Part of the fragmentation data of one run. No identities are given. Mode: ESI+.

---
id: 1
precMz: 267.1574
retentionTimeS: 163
mz_values: [137.0238, 199.0260, 249.1025, 250.1518, 251.1675, 253.0234, 265.1584, 267.1613]
intensity_values: [317, 250, 312, 259, 235, 115, 149, 999]

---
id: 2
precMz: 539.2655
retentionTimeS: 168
mz_values: [182.0448, 209.0843, 223.0253, 247.1126, 265.1349, 291.1091, 337.0752, 337.1067, 481.2635, 539.2734]
intensity_values: [138, 138, 180, 135, 131, 171, 171, 252, 271, 999]

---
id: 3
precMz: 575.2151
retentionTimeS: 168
mz_values: [172.0389, 225.1208, 261.1054, 263.1146, 337.0587, 337.0984, 365.1330, 366.1456, 417.1360, 575.2109]
intensity_values: [127, 106, 309, 100, 144, 928, 761, 325, 106, 999]

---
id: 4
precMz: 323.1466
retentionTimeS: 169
mz_values: [94.0440, 125.0558, 215.0184, 238.9973, 265.2527, 283.0836, 305.1103, 306.1203, 321.2382, 323.1477]
intensity_values: [137, 174, 160, 167, 217, 160, 174, 184, 234, 999]

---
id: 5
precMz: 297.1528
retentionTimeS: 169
mz_values: [81.0648, 109.1026, 165.0660, 172.1561, 183.1179, 237.0947, 251.1008, 279.1394, 280.1322, 295.1918]
intensity_values: [291, 255, 336, 271, 449, 542, 230, 999, 255, 400]

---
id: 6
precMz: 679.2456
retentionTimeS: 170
mz_values: [337.1036, 338.1065, 365.1349, 365.1796, 366.1372, 367.1381]
intensity_values: [549, 69, 999, 41, 242, 45]

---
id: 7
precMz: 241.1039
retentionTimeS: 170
mz_values: [121.0661, 143.0860, 143.1087, 151.0817, 164.1377, 181.0489, 217.0721, 223.0004, 225.1085, 241.1043]
intensity_values: [77, 88, 151, 97, 136, 77, 94, 80, 94, 999]

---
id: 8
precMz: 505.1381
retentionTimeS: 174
mz_values: [127.0415, 209.1491, 233.0802, 234.0755, 261.1094, 267.1491, 268.1475, 269.1643, 293.0857, 311.2419]
intensity_values: [296, 583, 282, 310, 384, 999, 324, 259, 338, 264]

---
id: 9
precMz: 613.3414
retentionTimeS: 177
mz_values: [257.0617, 267.1551, 268.1590, 269.1266, 367.1793, 367.2105, 369.2430, 371.1471, 589.3387, 613.3331]
intensity_values: [105, 536, 390, 85, 250, 135, 87, 99, 96, 999]

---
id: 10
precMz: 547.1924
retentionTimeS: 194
mz_values: [233.0769, 337.1018, 338.1071, 339.1249]
intensity_values: [178, 999, 179, 40]

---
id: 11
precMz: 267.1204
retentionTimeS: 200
mz_values: [94.0293, 125.0763, 125.1023, 191.0478, 247.0869, 248.0944, 251.1325, 253.8825, 263.0589, 265.1446]
intensity_values: [601, 673, 704, 489, 530, 530, 622, 387, 673, 999]

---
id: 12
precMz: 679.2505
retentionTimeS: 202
mz_values: [337.1023, 338.1011, 365.1364, 366.1391, 367.2070]
intensity_values: [489, 84, 999, 241, 59]

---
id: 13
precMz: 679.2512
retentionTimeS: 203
mz_values: [335.1846, 337.0063, 337.0995, 338.1111, 339.1112, 363.1804, 365.1335, 366.0724, 366.1366, 367.1358]
intensity_values: [45, 42, 741, 202, 45, 47, 999, 46, 266, 72]

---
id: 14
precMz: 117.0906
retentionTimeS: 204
mz_values: [117.0895, 117.1817]
intensity_values: [999, 50]

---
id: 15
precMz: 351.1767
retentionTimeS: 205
mz_values: [111.0383, 149.0624, 195.1095, 235.0987, 251.0904, 261.0934, 277.0751, 277.1055, 287.2121, 351.1762]
intensity_values: [134, 245, 160, 856, 180, 137, 197, 188, 131, 999]

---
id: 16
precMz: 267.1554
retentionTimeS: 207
mz_values: [96.0892, 109.1014, 134.0495, 149.1350, 239.1449, 265.0867, 267.1516]
intensity_values: [197, 166, 160, 207, 182, 110, 999]

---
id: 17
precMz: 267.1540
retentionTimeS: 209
mz_values: [97.1048, 139.0405, 149.0603, 160.9879, 175.0035, 182.0900, 205.1504, 209.1124, 233.0936, 237.0409]
intensity_values: [956, 883, 926, 782, 999, 797, 724, 709, 797, 840]

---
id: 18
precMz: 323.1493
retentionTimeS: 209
mz_values: [149.0902, 161.1328, 163.0548, 193.1185, 195.1519, 199.1543, 215.0238, 259.0880, 305.1736, 319.0616]
intensity_values: [576, 540, 776, 588, 999, 588, 588, 646, 635, 611]

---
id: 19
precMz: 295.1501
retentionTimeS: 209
mz_values: [141.0583, 149.0615, 163.1134, 209.1137, 217.0099, 275.0565, 277.1830, 293.1202, 293.1966, 295.1520]
intensity_values: [120, 135, 149, 166, 164, 140, 169, 186, 162, 999]

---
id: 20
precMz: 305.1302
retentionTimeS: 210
mz_values: [89.0264, 105.0277, 176.0080, 193.0863, 196.1220, 223.0128, 283.0316, 287.1292, 303.1121, 303.1958]
intensity_values: [715, 654, 999, 851, 654, 605, 703, 642, 715, 728]

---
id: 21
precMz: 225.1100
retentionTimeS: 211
mz_values: [99.0516, 133.1051, 151.0881, 172.9979, 189.0760, 201.9674, 207.1389, 208.1249, 209.1673, 225.1087]
intensity_values: [51, 57, 47, 40, 55, 37, 37, 51, 46, 999]

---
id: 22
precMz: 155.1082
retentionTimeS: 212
mz_values: [93.0676, 95.0447, 95.0844, 96.0762, 100.0468, 105.0357, 109.0992, 119.0909, 137.0969, 155.1042]
intensity_values: [460, 170, 529, 244, 139, 277, 413, 442, 331, 999]

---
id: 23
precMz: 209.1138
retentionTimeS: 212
mz_values: [105.0350, 123.0446, 147.8545, 149.0589, 149.0893, 153.0943, 179.0413, 191.0754, 196.0478, 209.1136]
intensity_values: [109, 32, 32, 205, 26, 107, 38, 29, 26, 999]

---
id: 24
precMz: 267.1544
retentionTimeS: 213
mz_values: [95.0845, 102.0461, 109.1036, 137.1347, 141.0640, 215.0217, 231.0802, 239.1289, 249.1343, 250.1635]
intensity_values: [522, 511, 625, 579, 556, 954, 579, 999, 659, 625]

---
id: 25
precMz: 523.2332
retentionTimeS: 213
mz_values: [133.0859, 160.9751, 185.9423, 202.9827, 254.1201, 337.1031, 338.1055, 362.1062, 470.2175, 521.2952]
intensity_values: [137, 111, 122, 113, 124, 999, 232, 124, 144, 162]

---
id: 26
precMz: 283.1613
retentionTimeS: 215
mz_values: [95.0856, 105.0239, 107.0489, 135.1104, 189.1283, 191.1766, 241.0708, 247.1313, 252.0893, 265.1444]
intensity_values: [322, 409, 999, 244, 307, 252, 271, 236, 252, 260]

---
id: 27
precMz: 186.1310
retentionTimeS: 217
mz_values: [93.0581, 96.0353, 127.0948, 139.1139, 163.0642, 163.0899, 163.1135, 164.1227, 181.1092, 186.1322]
intensity_values: [172, 175, 245, 175, 210, 228, 999, 196, 158, 638]

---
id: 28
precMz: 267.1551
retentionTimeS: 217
mz_values: [105.0639, 171.0805, 171.1166, 177.0307, 212.1017, 223.1717, 225.0714, 248.1288, 251.1568, 267.1586]
intensity_values: [153, 118, 143, 130, 115, 148, 84, 102, 95, 999]

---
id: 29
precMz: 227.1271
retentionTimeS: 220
mz_values: [93.0628, 96.0448, 96.0947, 99.0414, 112.0748, 127.0807, 149.0670, 163.1055, 181.1249, 185.0122]
intensity_values: [245, 230, 360, 192, 224, 213, 262, 290, 999, 196]

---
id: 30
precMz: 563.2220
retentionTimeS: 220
mz_values: [149.0580, 249.1069, 251.1159, 335.1852, 337.1020, 338.0761, 338.1022, 365.1311]
intensity_values: [44, 201, 40, 49, 999, 97, 297, 49]

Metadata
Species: Homo sapiens
MS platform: maXis
Study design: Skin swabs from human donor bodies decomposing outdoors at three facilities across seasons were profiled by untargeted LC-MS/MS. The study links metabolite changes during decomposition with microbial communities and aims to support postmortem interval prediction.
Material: skin swab
Extract: 80% methanol
Clinical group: deceased
Treatment: decomposition of donor body outdoors
Method: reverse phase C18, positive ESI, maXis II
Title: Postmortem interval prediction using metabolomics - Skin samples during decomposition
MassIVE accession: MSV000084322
